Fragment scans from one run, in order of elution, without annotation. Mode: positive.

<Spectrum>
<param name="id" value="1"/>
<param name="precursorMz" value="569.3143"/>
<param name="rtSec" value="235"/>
<mz_values>212.051 280.964 285.949 296.046 311.968 358.019 370.120 404.488 407.018 453.139 472.426 487.168 521.997 569.310</mz_values>
<intensity_values>85 87 101 100 87 87 74 83 72 72 74 71 81 1000</intensity_values>
</Spectrum>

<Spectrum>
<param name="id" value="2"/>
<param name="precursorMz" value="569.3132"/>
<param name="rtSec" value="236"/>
<mz_values>285.273 327.968 328.051 330.945 417.918 419.861 440.991 446.000 465.440 491.544 493.063 526.124 549.327 569.314</mz_values>
<intensity_values>117 101 137 110 115 142 124 110 142 117 124 106 133 1000</intensity_values>
</Spectrum>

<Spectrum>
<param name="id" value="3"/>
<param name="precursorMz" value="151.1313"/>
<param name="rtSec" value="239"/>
<mz_values>120.081 122.096 128.961 128.984 132.005 134.096 134.127 135.004 135.104 136.108 137.176 146.999 148.116 151.129</mz_values>
<intensity_values>117 72 53 66 150 524 42 42 1000 339 64 58 67 310</intensity_values>
</Spectrum>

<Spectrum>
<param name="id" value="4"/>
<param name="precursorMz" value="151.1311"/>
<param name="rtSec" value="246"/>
<mz_values>104.010 111.065 115.054 116.936 118.062 120.080 132.002 134.097 135.104 136.984 151.132</mz_values>
<intensity_values>92 83 49 53 83 184 83 209 1000 57 206</intensity_values>
</Spectrum>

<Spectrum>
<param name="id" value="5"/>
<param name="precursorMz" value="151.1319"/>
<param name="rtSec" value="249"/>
<mz_values>91.055 97.991 107.052 119.072 120.081 122.094 132.006 133.080 134.096 135.104 136.106 137.107 148.109 151.131</mz_values>
<intensity_values>50 49 59 50 147 105 154 52 303 1000 134 63 55 196</intensity_values>
</Spectrum>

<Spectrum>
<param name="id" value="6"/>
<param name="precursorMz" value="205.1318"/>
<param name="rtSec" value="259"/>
<mz_values>116.002 124.020 127.007 132.954 135.947 145.082 150.023 168.028 169.119 178.118 178.995 179.119 196.130 205.130</mz_values>
<intensity_values>102 130 90 99 104 102 115 102 101 470 119 203 144 1000</intensity_values>
</Spectrum>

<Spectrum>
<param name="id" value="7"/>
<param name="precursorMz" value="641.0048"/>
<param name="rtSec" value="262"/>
<mz_values>415.318 468.002 472.936 473.165 491.001 492.007 513.565 517.980 574.170 591.078 597.711 602.016 607.594 640.997</mz_values>
<intensity_values>255 278 250 255 310 287 273 250 301 264 273 565 255 1000</intensity_values>
</Spectrum>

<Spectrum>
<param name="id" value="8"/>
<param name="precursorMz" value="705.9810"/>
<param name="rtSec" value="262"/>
<mz_values>455.982 479.459 509.478 520.070 566.162 570.047 587.363 633.106 644.005 645.018 646.013 655.789 697.226 705.985</mz_values>
<intensity_values>146 153 151 127 127 125 179 153 1000 189 134 167 130 392</intensity_values>
</Spectrum>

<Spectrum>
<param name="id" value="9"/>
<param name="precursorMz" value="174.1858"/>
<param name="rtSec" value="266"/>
<mz_values>100.990 105.010 112.959 116.988 119.960 132.004 133.928 150.022 151.068 151.938 155.013 156.179 158.115 174.184</mz_values>
<intensity_values>94 125 100 100 88 175 109 129 169 106 155 288 96 1000</intensity_values>
</Spectrum>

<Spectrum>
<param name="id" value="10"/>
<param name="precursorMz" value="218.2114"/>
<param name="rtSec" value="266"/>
<mz_values>130.005 130.064 159.118 161.014 165.006 173.083 174.987 176.068 176.911 178.987 188.001 193.006 200.199 218.210</mz_values>
<intensity_values>48 79 47 48 48 57 115 58 55 50 44 53 50 1000</intensity_values>
</Spectrum>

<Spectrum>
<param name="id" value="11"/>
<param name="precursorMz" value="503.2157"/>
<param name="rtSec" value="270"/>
<mz_values>105.034 170.067 183.090 184.078 188.068 229.096 230.097 311.002 314.020 356.156 406.937 411.951 449.006 501.206</mz_values>
<intensity_values>109 112 312 318 149 1000 220 122 120 114 135 103 120 282</intensity_values>
</Spectrum>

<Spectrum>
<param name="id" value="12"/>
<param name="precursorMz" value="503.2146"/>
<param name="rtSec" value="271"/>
<mz_values>130.066 146.059 183.091 184.076 185.078 188.069 194.057 229.096 230.099 247.126 283.147 356.158 501.219 503.210</mz_values>
<intensity_values>142 356 348 476 161 143 116 1000 212 122 123 270 140 514</intensity_values>
</Spectrum>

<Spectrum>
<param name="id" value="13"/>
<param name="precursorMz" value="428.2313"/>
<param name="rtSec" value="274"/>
<mz_values>225.131 248.881 274.114 296.155 303.065 327.864 342.934 347.958 390.073 408.098 408.139 409.076 426.120 428.227</mz_values>
<intensity_values>113 109 148 124 135 131 137 122 163 116 105 107 186 1000</intensity_values>
</Spectrum>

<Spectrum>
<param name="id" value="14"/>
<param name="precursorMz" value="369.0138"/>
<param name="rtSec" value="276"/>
<mz_values>136.114 205.886 223.902 270.983 280.960 302.058 302.954 308.984 318.942 328.988 339.008 349.005 351.000 352.034</mz_values>
<intensity_values>435 524 415 435 463 585 490 435 428 483 1000 735 469 490</intensity_values>
</Spectrum>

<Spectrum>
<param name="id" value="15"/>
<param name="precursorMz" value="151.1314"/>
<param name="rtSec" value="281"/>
<mz_values>107.078 110.976 115.052 120.080 121.076 122.092 123.101 129.000 132.003 134.096 135.104 136.108 148.111 151.131</mz_values>
<intensity_values>105 106 54 114 57 56 55 56 82 718 1000 193 74 204</intensity_values>
</Spectrum>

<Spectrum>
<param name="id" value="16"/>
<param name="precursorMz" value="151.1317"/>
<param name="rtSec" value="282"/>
<mz_values>98.980 107.076 120.081 121.083 134.096 135.104 136.108 137.111 151.131</mz_values>
<intensity_values>40 42 72 74 255 1000 176 71 199</intensity_values>
</Spectrum>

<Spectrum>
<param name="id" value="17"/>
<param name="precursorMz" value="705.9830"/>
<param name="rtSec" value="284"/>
<mz_values>337.267 413.989 418.948 480.916 555.764 561.149 577.938 622.010 644.007 645.011 645.439 646.022 651.795 705.984</mz_values>
<intensity_values>89 82 97 105 95 95 100 99 1000 160 89 110 112 264</intensity_values>
</Spectrum>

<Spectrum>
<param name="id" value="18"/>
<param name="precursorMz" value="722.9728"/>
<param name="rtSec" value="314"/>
<mz_values>305.130 318.121 434.936 493.978 516.957 548.385 559.981 563.972 631.014 644.014 645.019 646.036 650.388 708.888</mz_values>
<intensity_values>112 112 116 122 108 134 152 108 112 1000 110 108 142 120</intensity_values>
</Spectrum>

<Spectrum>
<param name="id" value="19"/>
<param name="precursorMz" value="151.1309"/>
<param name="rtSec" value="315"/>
<mz_values>93.070 120.080 121.081 122.094 134.096 135.104 136.105 151.129</mz_values>
<intensity_values>42 63 44 60 293 1000 217 186</intensity_values>
</Spectrum>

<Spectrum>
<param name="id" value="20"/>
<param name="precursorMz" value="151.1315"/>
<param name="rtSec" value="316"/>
<mz_values>110.015 120.077 132.000 134.097 135.104 136.106 151.130</mz_values>
<intensity_values>43 59 84 320 1000 230 350</intensity_values>
</Spectrum>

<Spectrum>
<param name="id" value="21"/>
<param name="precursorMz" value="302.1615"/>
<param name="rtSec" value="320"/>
<mz_values>97.066 140.993 147.079 163.880 216.930 229.946 235.166 238.944 242.189 247.188 259.048 269.138 290.168 302.159</mz_values>
<intensity_values>102 100 102 102 112 89 93 91 104 100 89 89 109 1000</intensity_values>
</Spectrum>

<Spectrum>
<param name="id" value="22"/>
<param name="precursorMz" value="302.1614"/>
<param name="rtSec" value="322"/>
<mz_values>101.950 113.044 116.053 138.964 154.080 161.985 165.126 172.116 233.999 236.980 279.112 283.032 299.118 302.159</mz_values>
<intensity_values>54 92 112 54 54 60 59 68 54 60 52 56 60 1000</intensity_values>
</Spectrum>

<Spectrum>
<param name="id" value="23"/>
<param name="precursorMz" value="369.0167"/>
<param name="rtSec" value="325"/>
<mz_values>164.135 171.097 287.290 287.992 298.867 313.150 316.951 318.689 329.993 333.946 339.000 340.363 348.001 349.003</mz_values>
<intensity_values>418 588 477 431 536 510 431 477 444 529 765 516 458 1000</intensity_values>
</Spectrum>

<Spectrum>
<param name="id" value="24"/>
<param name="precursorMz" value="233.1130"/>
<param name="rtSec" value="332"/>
<mz_values>122.092 124.020 148.953 151.031 152.031 152.053 158.030 193.992 199.992 203.852 209.995 213.075 215.034 233.109</mz_values>
<intensity_values>106 108 127 1000 151 110 106 125 113 146 125 110 178 658</intensity_values>
</Spectrum>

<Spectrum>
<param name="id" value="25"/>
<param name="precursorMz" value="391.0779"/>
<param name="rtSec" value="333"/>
<mz_values>165.977 166.985 234.044 243.077 255.076 269.070 287.996 307.251 312.091 313.950 325.046 349.001 367.010 391.075</mz_values>
<intensity_values>193 195 135 232 139 152 156 139 139 197 145 207 152 1000</intensity_values>
</Spectrum>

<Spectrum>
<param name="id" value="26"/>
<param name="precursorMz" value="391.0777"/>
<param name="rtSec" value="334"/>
<mz_values>165.976 166.983 167.993 241.056 243.069 248.065 249.071 255.072 256.077 257.074 269.072 278.076 349.003 391.074</mz_values>
<intensity_values>96 179 90 109 73 163 139 104 116 95 111 111 73 1000</intensity_values>
</Spectrum>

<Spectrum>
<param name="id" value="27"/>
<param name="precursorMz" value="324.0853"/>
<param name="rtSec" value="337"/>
<mz_values>157.096 158.103 159.088 166.995 167.995 183.141 194.006 194.947 215.201 218.936 237.013 239.010 277.077 324.088</mz_values>
<intensity_values>1000 92 88 70 72 75 105 108 89 86 311 81 73 70</intensity_values>
</Spectrum>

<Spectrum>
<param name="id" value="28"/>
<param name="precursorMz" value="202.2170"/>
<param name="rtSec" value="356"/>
<mz_values>140.050 144.089 148.036 149.067 156.989 158.942 160.114 160.957 174.035 175.045 177.985 178.961 184.209 202.216</mz_values>
<intensity_values>67 65 82 77 89 74 65 65 63 94 70 81 160 1000</intensity_values>
</Spectrum>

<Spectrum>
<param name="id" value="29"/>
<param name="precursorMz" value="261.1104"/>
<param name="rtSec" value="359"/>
<mz_values>132.051 154.124 174.077 182.955 193.003 206.006 214.216 215.931 216.851 218.942 238.990 256.945 259.096 261.109</mz_values>
<intensity_values>75 60 86 62 113 88 69 84 89 73 73 62 64 1000</intensity_values>
</Spectrum>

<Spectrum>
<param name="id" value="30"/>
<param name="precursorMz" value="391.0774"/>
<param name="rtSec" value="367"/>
<mz_values>149.025 167.992 185.053 235.060 248.065 255.006 328.997 329.022 339.994 349.000 351.008 360.005 383.159 391.076</mz_values>
<intensity_values>671 457 396 390 427 384 421 457 811 1000 457 561 476 476</intensity_values>
</Spectrum>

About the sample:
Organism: Actinomyces naeslundii
Acquired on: maXis
Preparation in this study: Biofilm cultures extracted with ethyl acetate, then acetonitrile/methanol; UHPLC Kinetex C18 column, Bruker maXis qTOF, ESI positive mode, m/z 100-2000, data-dependent MS/MS.
Medium: SHI medium
Material: bacterial culture extract
Time: 72 h
Project: Actinomyces naeslundi oral isolate
Keywords: oral bacteria lcms
